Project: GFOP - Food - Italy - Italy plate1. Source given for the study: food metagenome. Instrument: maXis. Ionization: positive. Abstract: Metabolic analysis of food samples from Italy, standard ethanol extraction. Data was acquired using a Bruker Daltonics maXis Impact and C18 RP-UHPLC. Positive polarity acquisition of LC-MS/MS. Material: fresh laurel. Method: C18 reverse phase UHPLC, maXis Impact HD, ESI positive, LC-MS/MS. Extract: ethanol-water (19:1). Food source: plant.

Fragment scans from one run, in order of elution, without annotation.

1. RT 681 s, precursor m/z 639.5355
**Dominant [30-100%]** 331.2648 349.2733
**Intermediate [5-30%]** 81.0697 119.0872 133.0993 179.1403 212.1071 213.1106 283.2626 293.2116 293.2865 303.2680 311.2920 321.2746 332.2620 350.2780 367.2831 368.2918

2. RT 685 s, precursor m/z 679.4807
**Dominant [30-100%]** 134.9813 679.4810
**Minor [0-5%]** 152.9905 567.4849 676.5254

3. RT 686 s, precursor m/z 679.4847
**Dominant [30-100%]** 134.9804 679.4833
**Minor [0-5%]** 676.5225 677.4456 677.4800

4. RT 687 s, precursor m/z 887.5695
**Dominant [30-100%]** 591.2605 592.2637 609.2708 887.5696
**Intermediate [5-30%]** 531.2397 549.2496 559.2337 593.2657 608.2637 610.2744 869.5593 870.5623
**Minor [0-5%]** 532.2424 548.2419 550.2528 560.2365 611.2769 871.5649

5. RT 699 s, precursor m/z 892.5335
**Dominant [30-100%]** 614.2374 615.2413
**Intermediate [5-30%]** 539.2405 616.2393 617.2397 892.5349
**Minor [0-5%]** 481.1864 540.2477 555.2221 613.2325

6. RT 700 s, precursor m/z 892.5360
**Dominant [30-100%]** 614.2381 615.2412
**Intermediate [5-30%]** 539.2432 616.2398 617.2396 892.5334
**Minor [0-5%]** 481.1881 540.2443 555.2211 556.2238 613.2307

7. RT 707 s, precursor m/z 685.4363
**Dominant [30-100%]** 685.4360
**Minor [0-5%]** 553.3333

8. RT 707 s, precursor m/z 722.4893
**Dominant [30-100%]** 551.3292 607.3916 663.4540 685.4362
**Intermediate [5-30%]** 495.2667 496.2693 552.3322 608.3943 664.4560 686.4381
**Minor [0-5%]** 439.2059 609.4014 665.4647 719.5916

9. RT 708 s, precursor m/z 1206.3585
**Dominant [30-100%]** 309.2783 1206.3582
**Intermediate [5-30%]** 310.2783 1203.8799
**Minor [0-5%]** 247.2424 265.2498 481.3505 657.4579 1203.3793 1204.3826

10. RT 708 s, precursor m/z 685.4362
**Dominant [30-100%]** 685.4359

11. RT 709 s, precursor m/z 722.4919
**Dominant [30-100%]** 495.2670 607.3917 685.4366
**Intermediate [5-30%]** 496.2693 551.3295 552.3336 608.3923 663.4508 664.4590 686.4404
**Minor [0-5%]** 439.2115 553.3407

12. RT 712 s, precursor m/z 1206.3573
**Dominant [30-100%]** 309.2791 1206.3582
**Intermediate [5-30%]** 310.2838
**Minor [0-5%]** 265.2562 657.4639 1202.8616 1203.8784 1204.3834

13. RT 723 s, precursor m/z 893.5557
**Dominant [30-100%]** 539.2421 540.2458 893.5569
**Intermediate [5-30%]** 541.2478 614.2382 615.2551 616.2578
**Minor [0-5%]** 583.2310 617.2579

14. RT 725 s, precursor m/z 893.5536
**Dominant [30-100%]** 539.2416 540.2453 893.5550
**Intermediate [5-30%]** 541.2480 614.2456 615.2545 616.2616
**Minor [0-5%]** 538.2355 583.2338 584.2389 617.2639

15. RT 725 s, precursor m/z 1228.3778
**Dominant [30-100%]** 1228.3718
**Intermediate [5-30%]** 309.2780
**Minor [0-5%]** 310.2793 789.5369 1225.8835 1226.3876

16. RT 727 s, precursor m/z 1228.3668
**Dominant [30-100%]** 309.2773 1228.3688
**Intermediate [5-30%]** 310.2808
**Minor [0-5%]** 1225.8778 1226.3921

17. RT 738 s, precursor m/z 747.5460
**Dominant [30-100%]** 134.9810 747.5449
**Minor [0-5%]** 152.9946 315.1891 429.3759 745.6094

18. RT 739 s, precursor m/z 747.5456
**Dominant [30-100%]** 134.9810 747.5450
**Minor [0-5%]** 152.9921 463.3504 635.5517 744.6000 745.6014

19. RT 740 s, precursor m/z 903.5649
**Dominant [30-100%]** 575.2648 661.3018 662.3040 903.5688
**Intermediate [5-30%]** 515.2421 516.2451 576.2648 593.2759 607.2534 660.2994 663.3087 872.5408
**Minor [0-5%]** 871.5468 885.5519 901.6360

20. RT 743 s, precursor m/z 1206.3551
**Dominant [30-100%]** 1206.3561
**Intermediate [5-30%]** 309.2770
**Minor [0-5%]** 265.2550 310.2849 1202.8542 1203.3696 1203.8800 1204.3843

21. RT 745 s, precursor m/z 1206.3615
**Dominant [30-100%]** 1206.3563
**Intermediate [5-30%]** 309.2782
**Minor [0-5%]** 265.2550 310.2830 1202.3497 1203.3701 1203.8789 1204.3932

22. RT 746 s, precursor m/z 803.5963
**Dominant [30-100%]** 187.0350 639.5471 640.5498 803.5931
**Intermediate [5-30%]** 188.0372 641.5497
**Minor [0-5%]** 205.0426 737.6194 738.6010

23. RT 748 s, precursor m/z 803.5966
**Dominant [30-100%]** 187.0360 639.5485 640.5521 803.5950
**Intermediate [5-30%]** 188.0399 641.5556
**Minor [0-5%]** 205.0477 737.6174 785.5828

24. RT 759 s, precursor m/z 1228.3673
**Dominant [30-100%]** 1228.3685
**Intermediate [5-30%]** 309.2779 310.2817
**Minor [0-5%]** 265.2504 1225.4072 1225.8983 1226.3741

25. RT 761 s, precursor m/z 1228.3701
**Dominant [30-100%]** 1228.3717
**Intermediate [5-30%]** 309.2799
**Minor [0-5%]** 265.2526 310.2809 745.5045 1225.4047 1225.8832 1226.3977

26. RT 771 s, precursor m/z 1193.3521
**Dominant [30-100%]** 1193.3473
**Intermediate [5-30%]** 283.2608 309.2785
**Minor [0-5%]** 310.2865

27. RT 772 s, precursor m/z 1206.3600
**Dominant [30-100%]** 1206.3553
**Intermediate [5-30%]** 309.2786
**Minor [0-5%]** 97.1016 135.1132 265.2533 310.2807 311.2849 353.3022 569.4046 701.4728 1202.3458 1202.8392 1203.3680 1203.8805 1204.3782 1204.8063

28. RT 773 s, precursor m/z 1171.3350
**Dominant [30-100%]** 1171.3368
**Intermediate [5-30%]** 309.2779
**Minor [0-5%]** 283.2596 1168.3607

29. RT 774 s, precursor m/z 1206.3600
**Dominant [30-100%]** 1206.3551
**Intermediate [5-30%]** 309.2784 310.2826
**Minor [0-5%]** 95.0867 265.2473 569.4088 1202.3464 1202.8546 1203.3843 1203.8763 1204.2679 1204.3717

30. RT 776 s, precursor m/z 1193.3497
**Dominant [30-100%]** 1193.3481
**Intermediate [5-30%]** 283.2599 309.2797
**Minor [0-5%]** 310.2890 1190.8674

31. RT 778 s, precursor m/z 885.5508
**Dominant [30-100%]** 547.2345 607.2546 608.2604 609.2660 885.5570
**Intermediate [5-30%]** 548.2373 549.2433 550.2417 579.2574 591.2601 606.2503 610.2645
**Minor [0-5%]** 531.2221 532.2459 547.1605 605.2215

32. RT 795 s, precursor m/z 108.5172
**Dominant [30-100%]** 57.9367 97.0092 99.9464 101.9482 106.0154
**Intermediate [5-30%]** 72.9365 88.0047 90.9483 92.9488 102.9559
